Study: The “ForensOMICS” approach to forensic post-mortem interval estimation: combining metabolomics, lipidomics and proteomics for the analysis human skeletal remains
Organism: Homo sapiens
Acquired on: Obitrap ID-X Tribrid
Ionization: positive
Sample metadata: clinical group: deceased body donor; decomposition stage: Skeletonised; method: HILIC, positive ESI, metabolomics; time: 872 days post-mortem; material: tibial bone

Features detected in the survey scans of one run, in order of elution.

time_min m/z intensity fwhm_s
2.70 366.2390 1.0e5 3
2.70 397.3058 1.0e5 7
2.70 128.1431 9.6e4 2
2.70 422.2894 9.3e4 5
2.70 353.2316 8.5e4 5
2.71 170.0808 1.1e5 3
2.72 520.3623 4.3e5 5
2.72 374.2439 2.3e5 3
2.72 276.1953 2.0e5 5
2.72 182.1900 1.8e5 3
2.72 305.2218 1.4e5 2
2.72 423.2857 1.2e5 7
2.72 431.2907 1.1e5 6
2.72 308.1852 1.1e5 4
2.72 572.4316 1.0e5 3
2.72 421.3055 9.9e4 3
2.72 358.2950 9.8e4 5
2.72 453.3316 8.9e4 3
2.72 292.1900 8.9e4 7
2.72 361.2483 5.8e4 3
2.73 303.2061 1.8e5 3
2.73 427.3169 1.2e5 4
2.73 357.2382 1.1e5 5
2.73 468.3315 7.7e4 10
2.74 751.5117 9.5e4 3
2.74 373.3144 9.4e4 3
2.74 349.2482 7.3e4 7
2.75 356.2793 5.2e5 7
2.75 426.3212 4.9e5 6
2.75 123.0550 2.2e5 4
2.75 267.2062 1.9e5 4
2.75 344.2792 1.7e5 9
2.75 495.3430 1.6e5 4
2.75 329.0045 1.5e5 37
2.75 273.1690 1.3e5 7
2.75 756.5316 1.2e5 6
2.75 512.8212 1.1e5 5
2.75 601.4150 8.7e4 3
2.75 494.3468 7.5e4 6
2.75 155.1540 7.4e4 4
2.75 352.1480 6.4e4 3
2.75 279.1585 6.0e4 13
2.76 414.3212 6.1e5 11
2.76 366.2275 4.3e5 6
2.76 470.3471 3.3e5 9
2.76 513.3875 2.4e5 6
2.76 330.1655 2.0e5 3
2.76 338.1956 1.6e5 9
2.76 158.1172 1.3e5 3
2.76 399.2479 1.1e5 5
2.76 356.2425 1.0e5 5
2.76 255.1334 9.8e4 4
2.76 213.1228 9.5e4 3
2.76 386.2536 8.6e4 6
2.76 514.3726 7.9e4 10
2.76 280.0961 7.8e4 5
2.76 814.5741 7.3e4 6
2.76 187.1260 7.2e4 15
2.76 337.2113 6.2e4 3
2.76 428.3204 5.9e4 6
2.77 260.2215 5.9e5 4
2.77 108.0805 1.8e5 4
2.77 150.1274 8.0e4 5
2.77 103.9553 5.8e4 11
2.77 505.3637 5.7e4 5
2.78 443.2897 8.4e4 3
2.79 413.3009 4.0e5 4
2.79 471.7950 3.2e5 3
2.79 129.1019 3.0e5 3
2.79 479.3475 3.0e5 5
2.79 196.0964 2.5e5 4
2.79 453.2932 1.9e5 4
2.79 456.3316 1.6e5 13
2.79 444.3314 1.3e5 7
2.79 230.2110 1.1e5 3
2.79 199.1073 1.1e5 5
2.79 663.4529 1.0e5 6
2.79 410.7871 7.0e4 6
2.80 478.3157 5.1e5 5
2.80 464.2991 4.8e5 8
2.80 266.1745 4.7e5 6
2.80 364.2480 2.5e5 12
2.80 482.3469 2.1e5 12
2.80 427.3889 1.7e5 3
2.80 300.2527 1.7e5 6
2.80 255.1586 1.5e5 9
2.80 170.0808 1.5e5 3
2.80 307.2374 8.4e4 4
2.80 449.6239 7.6e4 5
2.80 281.2217 7.6e4 3
2.80 456.3679 7.3e4 6
2.80 228.1590 6.3e4 2
2.80 411.2361 6.1e4 13
2.80 295.2011 5.8e4 7
2.81 206.1383 3.5e5 4
2.81 259.1646 1.9e5 4
2.81 114.0910 1.4e5 6
2.81 270.2422 1.3e5 6
2.81 295.1566 1.2e5 3
2.81 278.1746 1.2e5 6
2.81 291.1796 1.2e5 7
2.81 167.1063 1.1e5 6
2.81 407.2900 9.5e4 10
2.81 656.4710 9.2e4 3
2.81 258.2422 9.1e4 5
2.81 413.2391 7.7e4 3
2.81 116.0703 7.2e4 6
2.81 487.9745 6.3e4 5
2.81 312.2427 6.3e4 3
2.81 379.2480 6.0e4 7
2.82 350.2322 2.2e5 12
2.82 369.2747 1.3e5 11
2.82 473.2992 7.9e4 8
2.82 186.1120 6.5e4 6
2.82 197.0917 6.5e4 3
2.83 291.2062 5.5e5 3
2.83 173.1281 3.3e5 4
2.83 376.2483 3.3e5 5
2.83 467.3474 3.2e5 5
2.83 237.1150 9.5e4 3
2.83 378.2302 7.7e4 5
2.83 429.2957 6.9e4 2
2.83 121.9659 5.8e4 89
2.83 229.1178 5.8e4 3
2.84 417.2958 6.3e5 5
2.84 250.1796 3.7e5 9
2.84 410.1709 2.1e5 6
2.84 399.2851 1.7e5 4
2.84 439.2776 9.1e4 4
2.84 371.2542 8.4e4 6
2.84 422.2896 5.6e4 4
2.85 327.2636 1.9e5 5
2.85 337.2481 1.6e5 5
2.85 442.3526 1.6e5 6
2.85 276.1800 1.1e5 7
2.85 147.0471 9.7e4 3
2.85 341.2432 9.7e4 4
2.85 458.6237 8.7e4 5
2.85 335.2322 5.4e4 4
2.86 732.9622 1.0e5 5
2.86 152.1066 8.5e4 3
2.86 380.2433 8.1e4 6
2.86 251.2000 6.4e4 10
2.87 325.2480 3.8e5 4
2.87 483.3432 2.4e5 9
2.87 173.4607 2.3e5 4
2.87 138.0546 1.7e5 3
2.87 228.1338 1.6e5 6
2.87 494.6527 1.2e5 6
2.87 258.2059 9.4e4 3
2.87 284.1607 9.0e4 4
2.87 475.3163 8.4e4 10
2.87 441.2339 8.1e4 6
2.87 727.0249 7.1e4 5
2.87 445.2877 6.7e4 7
2.87 184.1077 6.2e4 7
2.87 342.2056 6.1e4 2
2.87 483.8779 5.8e4 7
2.87 296.2297 5.8e4 5
2.88 386.2902 2.8e5 7
2.88 204.1226 2.7e5 4
2.88 381.2749 2.6e5 13
2.88 262.1796 2.3e5 5
2.88 371.2905 2.2e5 4
2.88 253.1905 1.8e5 4
2.88 428.3002 1.8e5 11
2.88 509.3275 1.4e5 5
2.88 287.2324 1.3e5 4
2.88 210.1121 1.1e5 4
2.88 298.1621 9.7e4 7
2.88 465.3025 7.8e4 8
2.88 879.6090 7.4e4 14
2.88 502.3644 7.3e4 4
2.88 379.2956 6.8e4 5
2.88 399.2487 6.7e4 4
2.88 289.1904 6.6e4 7
2.88 349.1832 6.3e4 12
2.88 609.3859 6.1e4 5
2.88 323.1689 5.5e4 2
2.89 501.3819 6.6e4 7
2.89 154.0859 6.3e4 5
2.89 636.4451 5.8e4 5
2.89 607.7627 5.8e4 6
2.91 231.0971 5.1e5 4
2.91 300.2528 3.3e5 3
2.91 172.0964 2.3e5 5
2.91 158.1172 1.5e5 5
2.91 441.3321 1.4e5 5
2.91 340.2115 1.4e5 7
2.91 199.0710 5.8e4 2
2.92 582.0360 5.7e5 7
2.92 841.5217 4.6e5 7
2.92 274.2371 4.2e5 3
2.92 253.0790 3.8e5 4
2.92 399.3580 2.4e5 3
2.92 864.5376 1.8e5 6
2.92 208.1329 1.6e5 3
2.92 129.1384 1.6e5 3
2.92 582.7048 1.5e5 7
2.92 481.3278 1.3e5 6
